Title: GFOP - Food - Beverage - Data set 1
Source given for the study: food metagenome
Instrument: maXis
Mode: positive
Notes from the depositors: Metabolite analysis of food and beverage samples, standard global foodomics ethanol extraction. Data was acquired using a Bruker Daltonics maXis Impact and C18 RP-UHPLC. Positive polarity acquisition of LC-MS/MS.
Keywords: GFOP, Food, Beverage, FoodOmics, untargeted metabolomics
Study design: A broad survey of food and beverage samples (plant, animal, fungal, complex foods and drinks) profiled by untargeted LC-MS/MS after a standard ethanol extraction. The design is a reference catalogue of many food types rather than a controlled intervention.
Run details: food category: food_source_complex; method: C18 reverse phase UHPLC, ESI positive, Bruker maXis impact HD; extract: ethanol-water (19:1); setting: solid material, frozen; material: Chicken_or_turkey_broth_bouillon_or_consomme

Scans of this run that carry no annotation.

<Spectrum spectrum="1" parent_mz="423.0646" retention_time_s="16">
<data>
<ion moz="185.0426" relInt="210"/>
<ion moz="186.0449" relInt="12"/>
<ion moz="203.0529" relInt="549"/>
<ion moz="204.0567" relInt="32"/>
<ion moz="365.1060" relInt="1000"/>
<ion moz="366.1088" relInt="128"/>
<ion moz="367.1113" relInt="21"/>
</data>
</Spectrum>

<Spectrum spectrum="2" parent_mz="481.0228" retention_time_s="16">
<data>
<ion moz="185.0425" relInt="158"/>
<ion moz="186.0445" relInt="11"/>
<ion moz="203.0527" relInt="398"/>
<ion moz="204.0548" relInt="26"/>
<ion moz="365.1062" relInt="1000"/>
<ion moz="366.1090" relInt="150"/>
<ion moz="367.1139" relInt="29"/>
</data>
</Spectrum>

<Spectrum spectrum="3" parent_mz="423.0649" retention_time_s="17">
<data>
<ion moz="185.0430" relInt="249"/>
<ion moz="186.0453" relInt="15"/>
<ion moz="203.0532" relInt="567"/>
<ion moz="204.0568" relInt="42"/>
<ion moz="365.1063" relInt="1000"/>
<ion moz="366.1094" relInt="124"/>
<ion moz="367.1111" relInt="24"/>
</data>
</Spectrum>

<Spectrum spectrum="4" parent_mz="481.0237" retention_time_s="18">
<data>
<ion moz="185.0426" relInt="143"/>
<ion moz="186.0479" relInt="17"/>
<ion moz="203.0533" relInt="369"/>
<ion moz="204.0556" relInt="29"/>
<ion moz="365.1060" relInt="1000"/>
<ion moz="366.1094" relInt="148"/>
<ion moz="367.1103" relInt="30"/>
</data>
</Spectrum>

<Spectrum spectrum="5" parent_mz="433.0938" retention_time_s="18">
<data>
<ion moz="85.0299" relInt="68"/>
<ion moz="90.0554" relInt="146"/>
<ion moz="116.9913" relInt="40"/>
<ion moz="127.0384" relInt="68"/>
<ion moz="145.0517" relInt="72"/>
<ion moz="185.0415" relInt="199"/>
<ion moz="203.0526" relInt="540"/>
<ion moz="365.1074" relInt="1000"/>
<ion moz="366.1104" relInt="193"/>
</data>
</Spectrum>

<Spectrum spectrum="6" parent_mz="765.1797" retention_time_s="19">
<data>
<ion moz="185.0424" relInt="10"/>
<ion moz="203.0541" relInt="17"/>
<ion moz="365.1060" relInt="1000"/>
<ion moz="366.1096" relInt="140"/>
<ion moz="367.1115" relInt="28"/>
<ion moz="423.0641" relInt="131"/>
<ion moz="424.0690" relInt="17"/>
<ion moz="425.0633" relInt="35"/>
</data>
</Spectrum>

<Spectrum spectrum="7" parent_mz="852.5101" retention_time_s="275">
<data>
<ion moz="850.4970" relInt="33"/>
<ion moz="852.5105" relInt="1000"/>
</data>
</Spectrum>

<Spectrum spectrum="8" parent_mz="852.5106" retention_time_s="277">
<data>
<ion moz="205.0835" relInt="6"/>
<ion moz="401.1636" relInt="6"/>
<ion moz="850.4877" relInt="6"/>
<ion moz="852.5105" relInt="1000"/>
</data>
</Spectrum>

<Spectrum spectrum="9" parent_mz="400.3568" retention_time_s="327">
<data>
<ion moz="137.0589" relInt="26"/>
<ion moz="398.3402" relInt="138"/>
<ion moz="400.3584" relInt="1000"/>
</data>
</Spectrum>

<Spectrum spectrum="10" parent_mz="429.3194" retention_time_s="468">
<data>
<ion moz="145.0149" relInt="188"/>
<ion moz="335.1859" relInt="52"/>
<ion moz="429.3186" relInt="1000"/>
</data>
</Spectrum>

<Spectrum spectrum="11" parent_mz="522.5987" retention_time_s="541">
<data>
<ion moz="104.1095" relInt="30"/>
<ion moz="184.0735" relInt="164"/>
<ion moz="270.3176" relInt="25"/>
<ion moz="520.3401" relInt="29"/>
<ion moz="522.5988" relInt="1000"/>
</data>
</Spectrum>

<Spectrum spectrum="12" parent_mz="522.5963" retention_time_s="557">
<data>
<ion moz="184.0740" relInt="130"/>
<ion moz="270.3097" relInt="17"/>
<ion moz="381.3311" relInt="23"/>
<ion moz="520.3384" relInt="14"/>
<ion moz="522.5979" relInt="1000"/>
</data>
</Spectrum>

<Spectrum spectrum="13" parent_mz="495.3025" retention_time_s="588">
<data>
<ion moz="184.0768" relInt="34"/>
<ion moz="495.3022" relInt="1000"/>
</data>
</Spectrum>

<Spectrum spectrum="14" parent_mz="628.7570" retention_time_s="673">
<data>
<ion moz="628.4077" relInt="117"/>
<ion moz="628.7569" relInt="808"/>
<ion moz="629.0941" relInt="1000"/>
</data>
</Spectrum>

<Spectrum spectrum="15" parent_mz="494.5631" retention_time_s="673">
<data>
<ion moz="492.5099" relInt="49"/>
<ion moz="492.5558" relInt="122"/>
<ion moz="494.5652" relInt="1000"/>
</data>
</Spectrum>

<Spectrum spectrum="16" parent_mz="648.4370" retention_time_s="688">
<data>
<ion moz="525.3514" relInt="51"/>
<ion moz="632.4239" relInt="41"/>
<ion moz="648.4386" relInt="1000"/>
</data>
</Spectrum>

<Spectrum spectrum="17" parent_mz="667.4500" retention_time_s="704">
<data>
<ion moz="666.7696" relInt="304"/>
<ion moz="667.1017" relInt="336"/>
<ion moz="667.4495" relInt="993"/>
<ion moz="667.7845" relInt="1000"/>
</data>
</Spectrum>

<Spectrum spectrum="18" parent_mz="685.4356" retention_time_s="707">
<data>
<ion moz="665.4574" relInt="12"/>
<ion moz="685.4355" relInt="1000"/>
</data>
</Spectrum>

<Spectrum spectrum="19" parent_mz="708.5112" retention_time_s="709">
<data>
<ion moz="439.2025" relInt="96"/>
<ion moz="495.2663" relInt="780"/>
<ion moz="496.2681" relInt="271"/>
<ion moz="497.2770" relInt="75"/>
<ion moz="551.3289" relInt="847"/>
<ion moz="552.3311" relInt="400"/>
<ion moz="553.3300" relInt="44"/>
<ion moz="607.3911" relInt="1000"/>
<ion moz="608.3931" relInt="423"/>
<ion moz="609.3971" relInt="89"/>
<ion moz="663.4541" relInt="872"/>
<ion moz="664.4596" relInt="400"/>
<ion moz="665.4601" relInt="116"/>
<ion moz="708.5110" relInt="61"/>
</data>
</Spectrum>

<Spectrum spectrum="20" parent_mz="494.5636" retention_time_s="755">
<data>
<ion moz="492.5524" relInt="202"/>
<ion moz="494.5662" relInt="1000"/>
</data>
</Spectrum>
